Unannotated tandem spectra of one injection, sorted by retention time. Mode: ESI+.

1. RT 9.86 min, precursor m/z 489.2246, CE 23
# mass/charge, abundance
100.929, 1
154.098, 1
189.809, 1
202.078, 7
221.971, 1
228.960, 2
250.249, 1
279.799, 1
377.188, 3
400.986, 1
433.251, 2
489.226, 100

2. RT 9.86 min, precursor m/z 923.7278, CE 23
# mass/charge, abundance
184.073, 100
185.077, 11
202.078, 11
228.963, 5
856.508, 3
923.728, 30

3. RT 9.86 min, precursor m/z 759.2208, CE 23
# mass/charge, abundance
149.045, 6
184.073, 100
202.078, 23
221.085, 7
228.964, 4
239.096, 6
281.051, 15
282.052, 7
296.190, 3
299.062, 28
300.061, 17
355.071, 13
356.071, 9
359.029, 13
360.030, 8
415.038, 14
416.036, 14
429.089, 16
430.089, 16
503.108, 9
504.109, 17
759.224, 5

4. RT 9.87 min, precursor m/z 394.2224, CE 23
# mass/charge, abundance
77.023, 31
78.875, 27
179.223, 32
228.964, 100
284.345, 33

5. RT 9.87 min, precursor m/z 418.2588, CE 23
# mass/charge, abundance
87.935, 34
228.966, 100
407.178, 34

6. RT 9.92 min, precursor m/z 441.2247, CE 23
# mass/charge, abundance
62.923, 1
68.918, 1
192.811, 1
193.929, 1
228.969, 1
441.224, 100

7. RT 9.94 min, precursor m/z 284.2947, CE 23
# mass/charge, abundance
284.294, 100

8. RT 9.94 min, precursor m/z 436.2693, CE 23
# mass/charge, abundance
116.879, 52
142.027, 56
167.120, 54
197.202, 54
228.966, 100
265.783, 49
269.739, 73
393.102, 61

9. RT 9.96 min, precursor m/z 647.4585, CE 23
# mass/charge, abundance
441.292, 1
647.459, 100

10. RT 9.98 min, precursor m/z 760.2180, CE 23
# mass/charge, abundance
184.073, 100
281.051, 3
299.061, 6
300.062, 3
301.060, 4
355.070, 2
357.069, 3
417.035, 2
429.089, 2
431.087, 3
505.106, 4

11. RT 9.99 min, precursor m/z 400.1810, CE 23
# mass/charge, abundance
53.025, 1
115.143, 1
134.118, 1
170.016, 1
228.965, 3
400.181, 100

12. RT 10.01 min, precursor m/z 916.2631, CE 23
# mass/charge, abundance
223.064, 14
225.044, 9
228.958, 8
228.971, 11
281.051, 13
285.010, 9
297.083, 14
299.061, 32
341.018, 9
355.070, 100
356.070, 35
357.068, 16
359.028, 25
360.028, 9
368.850, 6
371.102, 42
372.102, 17
429.088, 41
430.090, 20
445.120, 11
503.111, 7
599.503, 8

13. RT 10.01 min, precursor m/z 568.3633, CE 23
# mass/charge, abundance
76.897, 57
97.991, 59
228.964, 100
414.871, 51
483.272, 87

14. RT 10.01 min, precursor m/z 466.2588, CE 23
# mass/charge, abundance
55.026, 81
56.965, 80
189.002, 84
231.903, 99
285.695, 100
308.698, 86
356.279, 90

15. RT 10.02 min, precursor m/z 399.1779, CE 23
# mass/charge, abundance
81.070, 1
116.107, 2
127.112, 1
134.118, 2
202.066, 1
228.964, 1
380.351, 1
399.178, 100

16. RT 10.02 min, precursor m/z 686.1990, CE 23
# mass/charge, abundance
73.047, 10
129.837, 8
157.905, 8
161.980, 8
221.085, 10
239.095, 16
285.010, 8
292.227, 7
343.017, 11
355.071, 23
356.070, 20
357.067, 42
359.028, 21
360.029, 13
361.027, 22
429.089, 48
430.088, 46
431.087, 100
643.589, 14
686.195, 9

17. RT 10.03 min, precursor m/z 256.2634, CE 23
# mass/charge, abundance
256.263, 100

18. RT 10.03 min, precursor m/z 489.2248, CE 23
# mass/charge, abundance
52.008, 1
64.000, 1
68.054, 1
202.089, 2
228.961, 1
228.972, 1
377.188, 2
400.950, 1
406.213, 1
433.252, 3
489.225, 100

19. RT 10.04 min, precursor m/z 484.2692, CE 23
# mass/charge, abundance
65.884, 5
89.060, 10
107.967, 7
228.030, 6
228.958, 11
228.973, 9
399.179, 16
484.274, 100

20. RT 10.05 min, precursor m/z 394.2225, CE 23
# mass/charge, abundance
228.963, 100
246.187, 51
310.227, 58
336.150, 54
347.395, 49

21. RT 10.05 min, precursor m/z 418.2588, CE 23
# mass/charge, abundance
187.828, 40
206.002, 38
228.961, 100

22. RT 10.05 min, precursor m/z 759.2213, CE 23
# mass/charge, abundance
149.045, 12
184.073, 100
202.089, 8
221.085, 10
228.963, 16
239.095, 7
281.051, 22
282.052, 15
299.061, 52
300.062, 25
341.018, 10
342.020, 8
355.069, 20
356.071, 14
359.029, 14
360.029, 8
415.037, 12
416.037, 17
429.089, 20
430.088, 29
503.107, 15
504.109, 24

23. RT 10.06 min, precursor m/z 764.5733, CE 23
# mass/charge, abundance
85.101, 4
102.128, 100
125.136, 3
184.074, 5
202.089, 6
228.966, 7
233.183, 3
262.173, 3
281.989, 3
551.326, 7
579.529, 4
607.389, 15
663.453, 29

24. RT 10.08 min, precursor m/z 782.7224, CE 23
# mass/charge, abundance
102.128, 86
146.982, 22
184.073, 100
228.969, 10
278.902, 8
477.827, 9
483.866, 8
588.954, 8
599.499, 51
667.757, 10
723.491, 73
724.498, 14

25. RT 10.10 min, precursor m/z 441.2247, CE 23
# mass/charge, abundance
66.052, 1
137.940, 1
202.078, 4
228.139, 1
228.965, 2
278.794, 1
326.300, 1
421.005, 1
441.225, 100

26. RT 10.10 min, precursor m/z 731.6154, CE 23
# mass/charge, abundance
184.073, 2
202.078, 2
731.615, 100

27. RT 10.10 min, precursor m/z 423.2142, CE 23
# mass/charge, abundance
89.060, 1
125.160, 1
148.958, 1
192.946, 1
202.078, 7
228.965, 3
377.021, 1
423.214, 100

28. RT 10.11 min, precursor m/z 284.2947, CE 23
# mass/charge, abundance
202.078, 1
284.295, 100

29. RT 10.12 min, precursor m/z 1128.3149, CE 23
# mass/charge, abundance
149.045, 14
167.055, 5
202.078, 4
221.085, 37
225.043, 15
239.095, 27
281.051, 21
285.010, 3
295.103, 15
299.062, 41
341.017, 12
355.070, 100
356.071, 4
359.029, 24
369.122, 6
400.985, 3
415.037, 18
418.996, 3
429.089, 72
430.089, 3
489.055, 5
503.108, 8

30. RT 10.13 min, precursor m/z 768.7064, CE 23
# mass/charge, abundance
88.112, 54
89.894, 43
120.092, 46
130.048, 54
176.905, 48
184.073, 100
254.992, 46
330.065, 47
330.858, 57
369.880, 49
399.793, 43
635.351, 56
684.012, 58

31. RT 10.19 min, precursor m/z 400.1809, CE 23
# mass/charge, abundance
128.163, 2
228.966, 3
323.948, 1
400.181, 100

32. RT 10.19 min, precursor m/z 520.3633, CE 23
# mass/charge, abundance
65.020, 52
67.966, 51
69.084, 54
164.839, 53
169.098, 53
202.089, 100
228.968, 71
510.039, 53

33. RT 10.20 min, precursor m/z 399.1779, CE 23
# mass/charge, abundance
57.070, 1
116.107, 1
134.117, 2
380.352, 1
381.356, 1
399.177, 100

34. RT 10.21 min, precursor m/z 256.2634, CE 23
# mass/charge, abundance
256.263, 100

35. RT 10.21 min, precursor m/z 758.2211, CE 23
# mass/charge, abundance
87.887, 5
149.045, 11
184.073, 72
202.089, 10
221.085, 21
225.043, 9
228.969, 8
239.096, 20
281.051, 43
295.104, 12
299.062, 100
341.018, 16
355.070, 49
359.029, 38
369.124, 5
415.036, 47
429.088, 70
503.108, 59
613.402, 5
758.221, 7

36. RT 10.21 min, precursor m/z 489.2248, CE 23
# mass/charge, abundance
68.067, 1
200.930, 1
228.961, 2
228.974, 1
342.909, 1
377.188, 1
433.251, 2
489.225, 100

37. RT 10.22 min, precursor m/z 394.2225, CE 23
# mass/charge, abundance
103.896, 49
109.147, 65
128.149, 55
130.004, 52
202.066, 100
228.971, 96

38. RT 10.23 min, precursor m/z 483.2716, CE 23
# mass/charge, abundance
56.011, 46
79.998, 49
89.060, 82
107.967, 67
122.087, 45
133.086, 56
181.922, 48
228.966, 64
290.894, 51
382.262, 54
399.177, 67
414.300, 58
467.357, 100

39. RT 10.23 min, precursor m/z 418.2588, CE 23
# mass/charge, abundance
69.068, 29
206.069, 40
228.961, 100
235.733, 29
418.255, 31

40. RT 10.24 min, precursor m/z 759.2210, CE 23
# mass/charge, abundance
149.045, 8
167.056, 6
184.073, 100
221.085, 9
225.043, 6
239.095, 7
281.050, 21
282.052, 12
299.062, 49
300.062, 24
341.018, 7
355.070, 20
356.071, 15
359.029, 16
360.029, 15
415.036, 14
416.037, 15
429.088, 22
430.090, 26
503.108, 16
504.106, 21
759.221, 7

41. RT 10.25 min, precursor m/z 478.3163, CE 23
# mass/charge, abundance
67.926, 36
202.089, 58
228.962, 100
228.974, 36
250.957, 34
324.296, 38
358.118, 38
395.872, 36

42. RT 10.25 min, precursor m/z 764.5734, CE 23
# mass/charge, abundance
102.128, 100
103.059, 3
179.990, 3
184.074, 3
228.968, 3
267.786, 3
302.866, 3
304.244, 3
377.393, 3
490.474, 3
495.016, 3
509.727, 3
551.330, 4
607.391, 13
663.452, 28

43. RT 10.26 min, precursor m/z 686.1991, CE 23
# mass/charge, abundance
74.057, 7
151.022, 7
202.089, 14
212.189, 8
221.084, 12
239.095, 12
342.018, 12
355.070, 37
356.071, 25
357.069, 34
359.029, 23
360.029, 12
361.026, 19
429.088, 49
430.090, 42
431.086, 100
491.051, 8
545.547, 8
686.201, 16

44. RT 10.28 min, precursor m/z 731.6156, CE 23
# mass/charge, abundance
184.073, 2
731.614, 100

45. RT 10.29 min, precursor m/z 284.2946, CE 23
# mass/charge, abundance
284.294, 100

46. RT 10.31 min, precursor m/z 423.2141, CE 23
# mass/charge, abundance
144.032, 1
202.066, 2
228.968, 2
281.757, 1
423.214, 100

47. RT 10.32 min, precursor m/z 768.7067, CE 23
# mass/charge, abundance
88.112, 50
169.189, 53
184.073, 100
228.969, 88
241.857, 48
452.817, 43
532.447, 52
597.201, 43
668.801, 45

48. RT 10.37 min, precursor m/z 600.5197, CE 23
# mass/charge, abundance
96.032, 15
117.907, 14
133.086, 18
202.078, 100
238.962, 16
262.232, 17

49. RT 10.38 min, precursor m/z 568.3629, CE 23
# mass/charge, abundance
88.950, 15
115.137, 15
184.041, 12
202.078, 100
228.962, 20
269.979, 13
483.271, 28

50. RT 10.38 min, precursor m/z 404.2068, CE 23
# mass/charge, abundance
59.020, 15
86.935, 12
148.077, 14
153.096, 15
202.078, 100
203.082, 21
242.075, 16
339.884, 14
404.207, 19

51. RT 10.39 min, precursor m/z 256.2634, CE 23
# mass/charge, abundance
256.263, 100

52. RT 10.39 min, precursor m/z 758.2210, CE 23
# mass/charge, abundance
137.123, 5
149.045, 16
167.056, 7
184.073, 63
196.004, 4
205.211, 4
221.085, 16
225.044, 11
228.970, 5
239.095, 14
281.051, 40
295.102, 6
299.062, 100
309.887, 4
341.019, 11
355.070, 44
359.028, 29
369.123, 6
415.037, 44
429.089, 66
503.107, 48
535.712, 4

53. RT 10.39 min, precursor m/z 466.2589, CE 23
# mass/charge, abundance
61.950, 60
78.932, 57
90.916, 55
228.959, 100
244.741, 51
405.879, 50

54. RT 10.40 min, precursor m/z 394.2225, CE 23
# mass/charge, abundance
54.855, 27
72.514, 27
159.963, 32
228.970, 100
274.550, 34

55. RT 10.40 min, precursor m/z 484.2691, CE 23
# mass/charge, abundance
82.022, 5
89.060, 7
107.967, 6
133.086, 6
228.964, 11
399.178, 11
467.357, 7
484.274, 100

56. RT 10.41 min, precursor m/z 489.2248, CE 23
# mass/charge, abundance
57.989, 1
88.978, 1
186.820, 1
202.066, 2
228.968, 2
299.939, 1
377.190, 3
407.842, 1
418.995, 1
433.252, 3
437.210, 1
489.225, 100

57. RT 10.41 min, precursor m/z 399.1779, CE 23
# mass/charge, abundance
67.028, 51
116.107, 54
121.857, 48
220.262, 57
226.165, 52
399.177, 100

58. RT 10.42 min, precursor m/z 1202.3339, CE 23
# mass/charge, abundance
149.045, 23
167.055, 8
221.084, 62
222.084, 11
225.043, 24
239.095, 33
281.051, 36
282.051, 11
295.103, 17
299.062, 61
300.062, 19
341.018, 16
355.070, 100
356.070, 38
359.028, 31
360.028, 12
415.037, 22
416.037, 9
429.089, 65
430.089, 39
503.108, 16
504.107, 13

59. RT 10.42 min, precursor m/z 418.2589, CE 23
# mass/charge, abundance
185.078, 52
228.970, 100
292.692, 45
314.345, 41

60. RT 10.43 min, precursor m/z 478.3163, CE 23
# mass/charge, abundance
52.036, 28
87.666, 28
228.964, 100
253.641, 33
257.656, 28

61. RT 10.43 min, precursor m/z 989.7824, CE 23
# mass/charge, abundance
223.064, 16
228.972, 10
281.051, 13
285.010, 12
297.084, 10
299.062, 22
300.063, 8
341.020, 10
355.070, 100
356.071, 35
357.068, 20
359.028, 27
360.030, 7
371.101, 40
372.102, 14
373.100, 8
429.089, 40
430.090, 18
431.088, 11
445.121, 11
447.119, 8
922.723, 17

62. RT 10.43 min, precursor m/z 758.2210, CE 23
# mass/charge, abundance
149.045, 9
150.044, 5
184.073, 100
221.085, 10
239.096, 11
281.050, 21
282.052, 12
299.061, 34
300.062, 21
341.020, 6
342.018, 9
355.071, 17
356.070, 10
359.029, 16
360.029, 8
415.036, 19
416.038, 17
429.088, 18
430.089, 27
503.105, 20
504.108, 31
554.278, 4

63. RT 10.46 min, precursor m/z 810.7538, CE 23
# mass/charge, abundance
102.128, 100
184.073, 69
202.066, 13
228.964, 8
319.151, 7
370.824, 7
627.530, 13
751.521, 28

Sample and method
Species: Homo sapiens
Instrument: Thermo Orbitrap Exploris 240
Treatment: HCMV infection (TB40/E-GFP)
Material: cultured fibroblast cells
Strain: HFF-hTERT fibroblasts
Time: 72 hours post infection
Sample: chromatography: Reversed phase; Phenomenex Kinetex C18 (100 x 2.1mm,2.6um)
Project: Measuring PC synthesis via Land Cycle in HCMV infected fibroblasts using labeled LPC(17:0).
